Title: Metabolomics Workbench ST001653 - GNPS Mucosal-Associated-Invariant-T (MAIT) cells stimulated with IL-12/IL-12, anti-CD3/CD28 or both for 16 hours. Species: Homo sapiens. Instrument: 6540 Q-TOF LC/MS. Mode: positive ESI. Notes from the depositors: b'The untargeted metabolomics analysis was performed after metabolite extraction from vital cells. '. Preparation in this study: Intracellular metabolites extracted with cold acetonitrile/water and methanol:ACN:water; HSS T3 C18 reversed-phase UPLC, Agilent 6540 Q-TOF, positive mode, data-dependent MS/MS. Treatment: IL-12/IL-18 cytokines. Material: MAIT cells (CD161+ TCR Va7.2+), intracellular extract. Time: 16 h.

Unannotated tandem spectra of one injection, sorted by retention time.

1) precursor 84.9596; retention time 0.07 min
Intense [over 20%]: m/z 84.9577, 65.9658
Moderate [5 to 20%]: m/z 67.0566, 66.0920
Faint [up to 5%]: m/z 66.0152

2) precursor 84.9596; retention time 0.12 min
Intense [over 20%]: m/z 84.9593, 77.0211
Moderate [5 to 20%]: m/z 68.9819

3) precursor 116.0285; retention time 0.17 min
Intense [over 20%]: m/z 70.0647, 72.9370, 72.9861, 60.9837, 76.9287

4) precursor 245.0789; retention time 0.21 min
Intense [over 20%]: m/z 72.9362, 167.0560, 111.9670, 152.0739, 160.8926
Moderate [5 to 20%]: m/z 95.1234, 163.9249, 191.9241, 213.8173, 84.9573, 210.2545, 168.8734
Faint [up to 5%]: m/z 160.9136, 134.8225, 167.1088, 72.9714

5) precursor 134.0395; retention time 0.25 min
Intense [over 20%]: m/z 60.9857, 118.9190, 75.0016, 95.0079, 93.0122, 64.9970, 92.8991, 116.9927
Moderate [5 to 20%]: m/z 62.9889, 75.0181
Faint [up to 5%]: m/z 95.0301, 118.9634, 61.0269

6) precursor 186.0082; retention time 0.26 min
Intense [over 20%]: m/z 96.9601, 85.9452, 122.9672
Moderate [5 to 20%]: m/z 73.9454, 101.9634, 102.9537, 172.0492, 115.9562, 100.9539, 106.9718, 144.9195, 100.9643, 106.9541, 152.9780
Faint [up to 5%]: m/z 73.9632, 96.9997

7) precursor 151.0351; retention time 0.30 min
Intense [over 20%]: m/z 66.0195, 68.9809, 104.9583, 60.9851, 72.9361
Moderate [5 to 20%]: m/z 101.9537, 68.9294, 67.0189, 69.9808, 83.0123, 64.9368
Faint [up to 5%]: m/z 66.0551, 69.0154

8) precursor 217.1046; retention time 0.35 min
Intense [over 20%]: m/z 136.9186, 132.9012, 200.9231, 208.9257, 193.7810, 181.0898, 128.8712, 146.0662
Moderate [5 to 20%]: m/z 60.9848, 184.0116, 137.1559, 174.7832, 136.1508, 136.9681
Faint [up to 5%]: m/z 135.8671, 97.0923, 208.9701

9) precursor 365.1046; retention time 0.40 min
Intense [over 20%]: m/z 258.3178, 234.8603, 202.0971, 283.8353, 289.3055, 217.8636, 365.1032, 271.2739
Moderate [5 to 20%]: m/z 148.1824, 103.0056, 140.8637, 233.7412, 303.7901, 230.8537
Faint [up to 5%]: m/z 243.7908, 247.9203

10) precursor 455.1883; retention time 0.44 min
Intense [over 20%]: m/z 455.1898, 367.7520, 367.7765, 439.8489, 398.7779, 97.0278, 370.7494, 355.7324, 401.7225, 329.7993, 420.6910, 417.7181
Moderate [5 to 20%]: m/z 378.8223, 451.1142, 350.7402, 345.7418, 95.9131, 110.9922

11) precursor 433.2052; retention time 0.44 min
Intense [over 20%]: m/z 368.7423, 369.7790, 365.2403, 283.8112, 217.1124, 360.2558, 392.8280, 340.7529, 355.8228, 347.8215, 365.7296, 155.1820
Moderate [5 to 20%]: m/z 416.8671, 300.8086, 155.9037, 221.1732, 392.8799, 418.7001

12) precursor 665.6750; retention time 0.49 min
Intense [over 20%]: m/z 599.6969, 520.3355, 621.6299, 562.9799, 571.5532, 595.1457
Moderate [5 to 20%]: m/z 618.1791, 539.7286, 565.1394, 545.6611, 599.7885, 595.2059, 357.3591, 554.3178, 230.0354
Faint [up to 5%]: m/z 565.7660, 62.9876, 497.5974
